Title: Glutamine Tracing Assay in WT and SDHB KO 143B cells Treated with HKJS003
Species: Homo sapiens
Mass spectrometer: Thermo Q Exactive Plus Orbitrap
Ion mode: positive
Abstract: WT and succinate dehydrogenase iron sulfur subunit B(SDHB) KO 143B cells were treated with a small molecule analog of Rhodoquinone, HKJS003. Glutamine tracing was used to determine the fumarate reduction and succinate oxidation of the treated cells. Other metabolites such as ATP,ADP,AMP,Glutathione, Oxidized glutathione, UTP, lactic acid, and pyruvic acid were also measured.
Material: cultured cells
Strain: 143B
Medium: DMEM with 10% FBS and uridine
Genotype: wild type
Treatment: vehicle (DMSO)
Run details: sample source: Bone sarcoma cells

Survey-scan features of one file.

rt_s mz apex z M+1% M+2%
484 90.055 7.7e6 - - -
484 389.179 1.3e6 1 13 -
484 114.066 1.2e6 - - -
484 86.097 7.8e5 - - -
484 398.148 5.8e5 2 60 -
484 772.316 5.3e5 - - -
485 258.110 4.3e8 1 9 1
485 515.213 2.5e7 1 17 3
485 104.107 9.4e6 1 5 -
485 362.084 2.4e6 - - -
485 530.191 4.4e5 - - -
487 89.055 1.2e7 - - -
487 130.159 1.1e7 - - -
487 126.022 3.3e6 - - -
487 184.073 2.3e6 - - -
487 230.186 1.1e6 1 14 -
488 135.060 3.9e6 - - -
488 107.079 1.8e6 - - -
488 446.159 1.2e6 - - -
488 125.000 8.0e5 - - -
490 89.055 6.1e7 - - -
490 129.066 1.9e6 - - -
490 316.140 1.2e6 - - -
490 138.068 1.0e6 - - -
490 258.137 5.7e5 - - -
491 405.209 1.4e6 1 19 -
493 147.077 1.6e7 1 6 -
493 126.022 8.5e6 1 4 -
493 113.108 2.3e6 - - -
493 136.057 2.1e6 - - -
493 229.118 6.6e5 - - -
493 348.070 5.9e5 - - -
494 154.072 7.0e5 - - -
494 154.061 5.6e5 - - -
494 136.042 5.0e5 - - -
494 136.082 4.1e5 - - -
495 170.058 4.0e6 - - -
495 176.087 1.4e6 - - -
495 148.074 7.8e5 - - -
495 167.049 4.7e5 - - -
